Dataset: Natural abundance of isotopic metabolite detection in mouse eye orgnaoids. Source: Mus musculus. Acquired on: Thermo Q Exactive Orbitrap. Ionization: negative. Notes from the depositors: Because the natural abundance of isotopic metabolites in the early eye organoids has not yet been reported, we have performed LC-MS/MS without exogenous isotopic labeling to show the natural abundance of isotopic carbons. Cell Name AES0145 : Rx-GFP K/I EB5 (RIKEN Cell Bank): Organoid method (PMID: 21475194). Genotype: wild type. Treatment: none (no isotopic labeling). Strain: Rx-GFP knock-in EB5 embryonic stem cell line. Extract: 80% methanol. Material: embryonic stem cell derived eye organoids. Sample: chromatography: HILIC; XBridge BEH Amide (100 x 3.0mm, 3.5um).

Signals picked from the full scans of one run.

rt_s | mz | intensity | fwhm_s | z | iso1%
432 | 148.052 | 8.0e4 | 20 | - | -
432 | 642.332 | 6.3e4 | 40 | - | -
432 | 785.010 | 5.5e4 | 15 | - | -
432 | 463.655 | 5.3e4 | 25 | - | -
432 | 764.680 | 4.6e4 | 21 | - | -
432 | 443.324 | 3.5e4 | 15 | - | -
434 | 129.893 | 4.7e5 | 84 | - | -
436 | 141.980 | 1.0e5 | 15 | - | -
436 | 89.000 | 7.1e4 | 30 | - | -
436 | 268.077 | 4.8e4 | 11 | - | -
437 | 128.030 | 2.9e5 | 7 | - | -
437 | 92.032 | 1.6e5 | 29 | - | -
437 | 120.012 | 8.8e4 | 23 | - | -
437 | 305.047 | 8.7e4 | 15 | - | -
437 | 260.096 | 5.5e4 | 15 | - | -
437 | 172.958 | 4.8e4 | 10 | - | -
439 | 92.038 | 1.7e5 | 15 | - | -
439 | 151.026 | 4.6e4 | 16 | - | -
441 | 267.073 | 4.6e5 | 15 | - | -
441 | 302.066 | 3.6e5 | 15 | 1 | 12
441 | 303.050 | 2.2e5 | 16 | - | -
441 | 266.089 | 2.0e5 | 16 | - | -
442 | 239.059 | 4.8e5 | 26 | - | -
442 | 128.029 | 3.2e5 | 15 | - | -
442 | 114.074 | 6.5e4 | 18 | - | -
442 | 203.048 | 5.9e4 | 13 | - | -
442 | 198.054 | 5.5e4 | 24 | - | -
442 | 90.006 | 4.2e4 | 10 | - | -
444 | 128.011 | 8.2e5 | 26 | - | -
444 | 241.056 | 1.9e5 | 23 | - | -
444 | 186.019 | 1.3e5 | 19 | - | -
444 | 162.023 | 9.8e4 | 10 | - | -
444 | 165.015 | 9.1e4 | 10 | - | -
444 | 202.058 | 8.5e4 | 13 | - | -
444 | 159.025 | 6.1e4 | 20 | - | -
444 | 135.068 | 4.0e4 | 11 | - | -
445 | 202.091 | 3.7e5 | 23 | - | -
445 | 127.996 | 3.3e5 | 21 | - | -
445 | 179.085 | 1.5e5 | 24 | - | -
445 | 174.104 | 1.0e5 | 10 | - | -
445 | 142.106 | 9.5e4 | 10 | - | -
445 | 169.062 | 4.8e4 | 13 | - | -
445 | 197.129 | 4.1e4 | 10 | - | -
445 | 132.066 | 3.8e4 | 13 | - | -
447 | 130.051 | 8.2e5 | 15 | - | -
447 | 176.043 | 5.1e5 | 10 | - | -
447 | 454.111 | 2.9e5 | 10 | - | -
447 | 128.043 | 1.6e5 | 6 | - | -
447 | 128.052 | 1.2e5 | 11 | - | -
447 | 252.083 | 9.2e4 | 10 | - | -
449 | 174.046 | 6.0e5 | 11 | - | -
449 | 128.074 | 2.5e5 | 21 | - | -
449 | 197.084 | 8.8e4 | 6 | - | -
450 | 166.064 | 9.2e5 | 13 | - | -
450 | 160.061 | 9.0e5 | 8 | - | -
450 | 218.121 | 7.3e5 | 21 | - | -
450 | 172.098 | 6.5e5 | 29 | - | -
450 | 257.994 | 6.3e5 | 24 | - | -
450 | 166.009 | 6.1e5 | 15 | 1 | 11
450 | 150.042 | 5.8e5 | 23 | - | -
450 | 138.067 | 5.4e5 | 18 | - | -
450 | 204.106 | 5.3e5 | 24 | 1 | 12
450 | 259.991 | 5.1e5 | 23 | - | -
450 | 103.024 | 4.6e5 | 16 | - | -
450 | 117.039 | 3.9e5 | 18 | - | -
450 | 144.030 | 3.6e5 | 23 | - | -
450 | 157.062 | 2.8e5 | 16 | - | -
450 | 176.075 | 2.7e5 | 27 | - | -
450 | 145.070 | 2.4e5 | 29 | - | -
450 | 132.030 | 2.2e5 | 13 | - | -
450 | 222.066 | 1.9e5 | 5 | - | -
450 | 216.106 | 1.9e5 | 36 | - | -
450 | 207.077 | 1.8e5 | 23 | - | -
450 | 162.059 | 1.8e5 | 11 | - | -
450 | 147.049 | 1.6e5 | 15 | - | -
450 | 174.059 | 1.4e5 | 23 | - | -
450 | 159.030 | 1.3e5 | 21 | - | -
450 | 247.072 | 1.2e5 | 6 | - | -
450 | 132.057 | 9.9e4 | 16 | - | -
450 | 163.071 | 9.6e4 | 11 | - | -
450 | 152.035 | 8.1e4 | 16 | - | -
450 | 155.046 | 6.3e4 | 11 | - | -
452 | 117.019 | 8.9e5 | 23 | - | -
452 | 278.055 | 8.2e5 | 13 | - | -
452 | 203.042 | 7.5e5 | 16 | - | -
452 | 159.086 | 4.6e5 | 23 | - | -
452 | 130.008 | 3.8e5 | 39 | - | -
452 | 168.061 | 3.2e5 | 13 | - | -
452 | 120.049 | 2.8e5 | 19 | - | -
452 | 280.052 | 2.5e5 | 23 | - | -
452 | 133.050 | 2.3e5 | 8 | - | -
452 | 205.039 | 2.2e5 | 23 | - | -
452 | 226.968 | 2.0e5 | 5 | - | -
452 | 188.075 | 1.8e5 | 24 | - | -
452 | 173.004 | 1.4e5 | 5 | - | -
452 | 172.062 | 1.4e5 | 8 | - | -
452 | 158.046 | 1.3e5 | 10 | - | -
452 | 147.066 | 1.3e5 | 11 | - | -
452 | 141.014 | 1.2e5 | 26 | - | -
454 | 143.054 | 4.5e5 | 35 | - | -
454 | 129.019 | 4.2e5 | 6 | - | -
454 | 153.058 | 3.5e5 | 19 | - | -
454 | 61.988 | 3.2e5 | 23 | - | -
454 | 184.944 | 2.3e5 | 13 | - | -
454 | 201.088 | 2.1e5 | 10 | - | -
454 | 146.970 | 1.8e5 | 11 | - | -
454 | 187.097 | 1.5e5 | 10 | - | -
454 | 184.038 | 1.4e5 | 11 | - | -
455 | 218.114 | 8.4e5 | 10 | - | -
455 | 171.077 | 4.2e5 | 21 | - | -
455 | 182.947 | 3.5e5 | 13 | - | -
455 | 682.652 | 3.2e5 | 11 | - | -
455 | 257.097 | 2.1e5 | 16 | - | -
455 | 186.114 | 1.9e5 | 26 | - | -
455 | 159.066 | 1.7e5 | 24 | - | -
455 | 227.140 | 1.7e5 | 18 | - | -
455 | 210.842 | 1.7e5 | 13 | - | -
455 | 151.051 | 1.3e5 | 6 | - | -
457 | 188.951 | 6.6e5 | 11 | - | -
457 | 148.980 | 4.9e5 | 11 | - | -
457 | 94.039 | 4.6e5 | 21 | - | -
457 | 190.949 | 4.1e5 | 32 | - | -
457 | 112.985 | 3.8e5 | 31 | - | -
457 | 182.066 | 3.1e5 | 11 | - | -
457 | 180.060 | 1.9e5 | 13 | - | -
457 | 83.025 | 1.4e5 | 11 | - | -
458 | 118.051 | 8.7e5 | 48 | - | -
458 | 164.079 | 5.0e5 | 13 | - | -
458 | 156.067 | 4.0e5 | 39 | - | -
458 | 162.957 | 3.9e5 | 10 | - | -
458 | 164.078 | 3.0e5 | 10 | - | -
458 | 296.081 | 2.9e5 | 11 | - | -
458 | 90.047 | 2.5e5 | 11 | - | -
458 | 165.069 | 2.3e5 | 10 | - | -
458 | 150.886 | 2.3e5 | 13 | - | -
458 | 291.057 | 2.0e5 | 6 | - | -
458 | 152.883 | 1.3e5 | 13 | - | -
460 | 201.038 | 9.1e5 | 10 | - | -
460 | 332.057 | 7.1e5 | 10 | - | -
460 | 316.121 | 4.7e5 | 10 | - | -
460 | 176.002 | 3.6e5 | 16 | - | -
460 | 88.849 | 3.1e5 | 31 | - | -
460 | 219.101 | 3.1e5 | 14 | - | -
460 | 269.087 | 2.9e5 | 13 | - | -
460 | 217.012 | 2.8e5 | 11 | - | -
460 | 261.046 | 2.6e5 | 6 | - | -
460 | 276.061 | 2.4e5 | 10 | - | -
460 | 210.932 | 2.2e5 | 11 | - | -
460 | 88.980 | 2.2e5 | 18 | - | -
460 | 206.991 | 1.7e5 | 11 | - | -
462 | 171.027 | 9.1e5 | 126 | - | -
462 | 298.990 | 7.1e5 | 11 | - | -
462 | 146.082 | 6.8e5 | 14 | - | -
462 | 226.007 | 3.8e5 | 10 | - | -
462 | 218.189 | 3.7e5 | 13 | - | -
462 | 136.051 | 3.0e5 | 13 | - | -
462 | 175.061 | 1.4e5 | 26 | - | -
463 | 242.101 | 5.6e5 | 21 | - | -
463 | 168.067 | 4.7e5 | 35 | - | -
463 | 193.072 | 4.6e5 | 18 | - | -
463 | 224.010 | 4.5e5 | 31 | - | -
463 | 116.063 | 3.1e5 | 23 | - | -
463 | 283.264 | 2.9e5 | 72 | - | -
463 | 144.012 | 2.8e5 | 35 | - | -
463 | 127.001 | 2.5e5 | 11 | - | -
463 | 302.109 | 2.4e5 | 8 | - | -
463 | 180.066 | 2.3e5 | 18 | - | -
463 | 89.010 | 1.9e5 | 24 | - | -
463 | 110.025 | 1.6e5 | 87 | - | -
465 | 136.892 | 5.3e5 | 8 | - | -
465 | 269.054 | 3.5e5 | 13 | - | -
465 | 144.067 | 3.3e5 | 61 | - | -
465 | 231.036 | 3.3e5 | 39 | - | -
465 | 243.062 | 3.0e5 | 21 | - | -
465 | 248.054 | 3.0e5 | 10 | - | -
465 | 322.077 | 2.9e5 | 6 | - | -
465 | 204.020 | 2.0e5 | 27 | - | -
465 | 171.015 | 1.7e5 | 32 | - | -
465 | 281.249 | 1.7e5 | 42 | - | -
466 | 96.971 | 8.1e5 | 14 | - | -
466 | 130.103 | 6.0e5 | 26 | - | -
466 | 255.233 | 5.7e5 | 194 | - | -
466 | 220.069 | 5.1e5 | 10 | - | -
466 | 220.049 | 4.1e5 | 11 | - | -
466 | 112.040 | 3.3e5 | 61 | - | -
466 | 98.968 | 3.0e5 | 11 | - | -
466 | 198.075 | 2.8e5 | 13 | - | -
466 | 187.072 | 2.3e5 | 6 | - | -
466 | 318.061 | 2.3e5 | 21 | - | -
466 | 140.063 | 2.1e5 | 6 | - | -
466 | 288.076 | 2.0e5 | 21 | - | -
466 | 225.062 | 2.0e5 | 13 | - | -
466 | 261.181 | 1.8e5 | 23 | - | -
466 | 187.010 | 1.6e5 | 10 | - | -
468 | 89.034 | 8.9e5 | 10 | - | -
468 | 130.070 | 5.0e5 | 18 | - | -
468 | 165.019 | 3.3e5 | 8 | - | -
470 | 130.059 | 5.9e5 | 26 | - | -
470 | 122.025 | 4.6e5 | 56 | - | -
470 | 92.011 | 2.7e5 | 32 | - | -
